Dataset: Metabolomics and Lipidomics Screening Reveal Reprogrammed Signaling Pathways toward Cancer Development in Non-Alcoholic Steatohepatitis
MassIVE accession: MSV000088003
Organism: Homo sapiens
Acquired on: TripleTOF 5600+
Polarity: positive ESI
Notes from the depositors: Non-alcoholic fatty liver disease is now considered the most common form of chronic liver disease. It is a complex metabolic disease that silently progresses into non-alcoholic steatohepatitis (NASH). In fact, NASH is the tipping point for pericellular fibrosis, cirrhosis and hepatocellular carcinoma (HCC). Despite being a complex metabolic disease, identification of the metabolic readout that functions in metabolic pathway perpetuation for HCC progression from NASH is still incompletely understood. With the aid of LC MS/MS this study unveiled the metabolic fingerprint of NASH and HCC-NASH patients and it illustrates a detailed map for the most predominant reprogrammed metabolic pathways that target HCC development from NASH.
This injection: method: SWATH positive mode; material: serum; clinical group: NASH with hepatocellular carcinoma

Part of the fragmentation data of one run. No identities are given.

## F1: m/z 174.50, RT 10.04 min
weak: 103.055	149.023	162.114. medium: 131.069. very strong: 130.066.

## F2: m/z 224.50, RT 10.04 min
medium: 73.066	165.056	177.057. strong: 129.070	159.067	207.164	220.183. very strong: 149.023	205.160	218.212.

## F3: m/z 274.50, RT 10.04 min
weak: 85.027	121.029	201.046	205.085	226.074	227.126. medium: 150.028	241.099	255.114. very strong: 149.024.

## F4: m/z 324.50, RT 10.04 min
medium: 213.101	229.096	242.101	284.113. strong: 226.073	255.114	302.124. very strong: 241.097	283.110	301.120.

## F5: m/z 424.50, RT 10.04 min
medium: 377.212	395.223	409.058. strong: 133.086	236.010	251.983	393.086	409.180	417.211. very strong: 201.114.

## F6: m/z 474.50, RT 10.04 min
medium: 342.019	430.093	455.168	470.279	471.277. strong: 429.089	446.125	447.122. very strong: 341.020	445.123.

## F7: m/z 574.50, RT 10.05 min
strong: 173.085	347.215	393.085	555.188	560.328	566.277	569.279. very strong: 89.058	133.084	567.275.

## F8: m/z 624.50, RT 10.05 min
medium: 356.069	357.073	612.334	613.324	620.382. strong: 355.070	611.186	611.326	612.175. very strong: 610.183.

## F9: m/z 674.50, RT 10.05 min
strong: 655.303	657.348	663.413	665.320	669.348. very strong: 430.296	466.316	642.351	659.375	664.336.

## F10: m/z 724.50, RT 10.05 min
strong: 699.305	702.382	703.367	704.395	708.446	713.329	715.354	717.366. very strong: 701.383	707.445.

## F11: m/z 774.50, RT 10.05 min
strong: 755.346	757.367	758.222	759.223	761.383	769.501	771.883. very strong: 751.464	759.383	768.496.

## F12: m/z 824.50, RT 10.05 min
strong: 804.415	806.425	807.436	809.465	813.391	817.788	819.351. very strong: 801.389	803.397	805.417.

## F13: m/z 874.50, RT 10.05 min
strong: 852.286	853.780	860.509	862.459	864.290	869.450	872.285. very strong: 852.473	852.872	853.526.

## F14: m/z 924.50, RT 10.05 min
strong: 903.389	905.054	906.271	907.492	909.069	911.413. very strong: 908.561	908.813	909.315	913.451.

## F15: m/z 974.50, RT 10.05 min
strong: 946.826	952.075	953.578	960.377	964.858	967.365	970.850	971.815. very strong: 964.344	964.605.

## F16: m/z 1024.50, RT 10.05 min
strong: 992.371	1003.510	1013.150. very strong: 1001.829	1002.132	1002.363	1019.858	1020.629	1022.056	1022.507.

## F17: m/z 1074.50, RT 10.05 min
strong: 1055.075	1070.592. very strong: 1054.837	1055.322	1055.575	1061.833	1063.103	1065.098	1065.348	1065.589.

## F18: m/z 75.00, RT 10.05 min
weak: 53.000	53.035	55.054	73.064. medium: 60.047	61.037	69.043	70.062	72.079. very strong: 59.051.

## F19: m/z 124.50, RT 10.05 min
medium: 59.048	59.071	65.037	70.063	73.062	91.054	103.052. strong: 58.064	77.036. very strong: 118.085.

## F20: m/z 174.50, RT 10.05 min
weak: 103.052	149.021	162.113. medium: 131.067. very strong: 130.064.

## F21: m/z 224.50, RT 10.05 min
medium: 93.070	159.064	206.164	207.168	217.105	220.183. strong: 73.064. very strong: 149.024	205.160	218.210.

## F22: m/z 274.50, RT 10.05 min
weak: 121.027	150.027	205.088	213.104	226.073	227.124	261.161. medium: 241.098	255.112. very strong: 149.024.

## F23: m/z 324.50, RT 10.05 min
medium: 191.082	240.089	242.099	284.110. strong: 226.073	255.112	302.121. very strong: 241.097	283.109	301.119.

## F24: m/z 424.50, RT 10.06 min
strong: 236.010	295.111	393.080	401.222	403.195	409.188	412.273	417.216. very strong: 201.113	251.982.

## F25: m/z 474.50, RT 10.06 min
medium: 447.119	470.266. strong: 147.066	207.032	221.084	429.087	446.121	464.178. very strong: 341.019	445.119.

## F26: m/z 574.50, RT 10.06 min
strong: 347.221	377.107	546.310	560.315	565.268. very strong: 133.084	553.267	563.231	564.353	567.276.

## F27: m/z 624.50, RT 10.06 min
medium: 607.241	613.187	618.367	620.383. strong: 355.067	604.349	611.331	612.178. very strong: 610.186	611.186.

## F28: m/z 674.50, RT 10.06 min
medium: 467.324. strong: 412.288	431.300	643.356	659.375	669.346. very strong: 430.298	466.314	642.345	664.332.

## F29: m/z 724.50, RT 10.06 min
medium: 702.296	702.383	703.378	705.261	707.446	709.329	713.328	715.357	719.343. very strong: 701.365.

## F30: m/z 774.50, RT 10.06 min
strong: 751.473	752.453	758.221	758.406	760.410	761.391	769.492. very strong: 759.246	759.387	768.497.

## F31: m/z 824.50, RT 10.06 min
strong: 802.328	804.471	811.387	813.339	819.401	821.290. very strong: 803.396	804.409	805.409	809.426.

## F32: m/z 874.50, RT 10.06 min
strong: 852.279	853.790	856.531	857.280. very strong: 839.295	849.770	853.038	853.288	853.524	869.451.

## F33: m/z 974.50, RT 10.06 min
strong: 950.944	956.391	957.549	964.095	969.598	971.357. very strong: 956.555	964.348	964.603	965.093.

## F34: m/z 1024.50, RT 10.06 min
strong: 1005.813. very strong: 1002.609	1003.425	1005.327	1007.345	1008.604	1012.361	1016.599	1017.334	1018.566.

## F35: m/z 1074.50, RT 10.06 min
strong: 1054.828	1055.091	1055.581	1061.586	1065.083	1070.833. very strong: 1051.583	1055.329	1065.342	1065.583.

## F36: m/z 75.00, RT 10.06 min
weak: 53.004	56.050	60.079	61.030	61.042	72.080. medium: 60.048	69.045	70.067. very strong: 59.051.

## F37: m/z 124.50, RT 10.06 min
medium: 59.048	59.071	65.037	70.064	72.079	73.063	77.038	91.054. strong: 58.064. very strong: 118.085.

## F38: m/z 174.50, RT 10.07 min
weak: 103.054	162.113. medium: 131.069. very strong: 130.066.

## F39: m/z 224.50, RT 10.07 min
medium: 73.063	93.069	129.066	177.052	220.176. strong: 159.063	165.054. very strong: 149.022	205.156	218.208.

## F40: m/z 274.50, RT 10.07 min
weak: 85.027	121.028	205.087	226.076	227.124	241.099	255.116. medium: 150.026. very strong: 149.024.

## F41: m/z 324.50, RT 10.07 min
medium: 191.082	213.101	242.103	302.124. strong: 226.074	255.113	284.111. very strong: 241.098	283.109	301.120.

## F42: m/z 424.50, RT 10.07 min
strong: 149.026	185.120	236.010	251.986	299.149	409.194	412.288	413.264	417.211. very strong: 201.114.

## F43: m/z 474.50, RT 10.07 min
medium: 288.157. strong: 342.019	369.122	429.081	430.086	446.120	447.119	464.197. very strong: 341.017	445.118.

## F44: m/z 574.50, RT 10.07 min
strong: 393.087	553.283	563.238. very strong: 133.086	347.224	551.319	558.310	567.259	569.296	571.283.

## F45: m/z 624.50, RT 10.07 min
medium: 593.333	604.359	620.374. strong: 355.072	609.308	611.186	611.327	612.185	613.193. very strong: 610.192.

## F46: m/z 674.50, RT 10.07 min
medium: 431.302. strong: 412.286	642.357	659.366	660.380	665.338	669.336. very strong: 430.298	466.317	664.333.

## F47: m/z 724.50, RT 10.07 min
medium: 702.291	711.313	713.332	721.398. strong: 702.375	707.435	708.440	715.347	718.272. very strong: 701.373.

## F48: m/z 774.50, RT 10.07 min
strong: 752.453	753.321	755.343	757.363	759.244	761.395	769.479. very strong: 751.471	759.371	768.488.

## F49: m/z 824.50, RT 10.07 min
strong: 806.417	812.310	821.267. very strong: 801.410	803.404	807.467	808.450	811.382	815.477	818.455.

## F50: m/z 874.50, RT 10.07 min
strong: 857.361. very strong: 852.279	852.475	853.526	859.008	860.292	861.455	863.283	868.494	869.455.

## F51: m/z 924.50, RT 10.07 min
strong: 913.488	915.816	916.578	921.531	922.020. very strong: 905.527	908.301	908.810	909.063	909.318.

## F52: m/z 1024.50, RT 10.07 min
strong: 1003.123	1013.580	1018.299	1019.463. very strong: 1005.343	1006.543	1007.514	1008.415	1009.509	1017.871.

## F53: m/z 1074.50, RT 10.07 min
strong: 1055.349	1066.094. very strong: 1055.086	1055.595	1062.099	1064.828	1065.092	1065.333	1065.590	1067.595.

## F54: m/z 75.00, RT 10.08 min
weak: 51.023	58.870	61.028	61.040	70.065	72.081. medium: 53.000	60.046	69.043. very strong: 59.052.

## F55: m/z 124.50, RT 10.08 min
medium: 59.048	65.038	70.067	103.055	117.069	121.030. strong: 58.065	59.073	77.039. very strong: 118.088.

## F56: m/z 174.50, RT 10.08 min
weak: 103.055	149.023	162.114. medium: 131.068. very strong: 130.065.

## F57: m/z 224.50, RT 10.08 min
medium: 129.066	133.099	159.065	203.056	207.162	220.181. strong: 165.056	218.211. very strong: 149.023	205.158.

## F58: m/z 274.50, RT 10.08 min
weak: 85.027	121.028	205.084	212.100	213.100	227.124	241.098	255.112. medium: 150.026. very strong: 149.023.

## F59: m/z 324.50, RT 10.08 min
medium: 191.084	213.101	240.090	284.113	302.123. strong: 226.074	255.113. very strong: 241.098	283.109	301.121.

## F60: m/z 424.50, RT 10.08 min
strong: 236.005	251.981	295.098	299.138	377.215	403.184	412.280	419.178. very strong: 201.111	417.202.
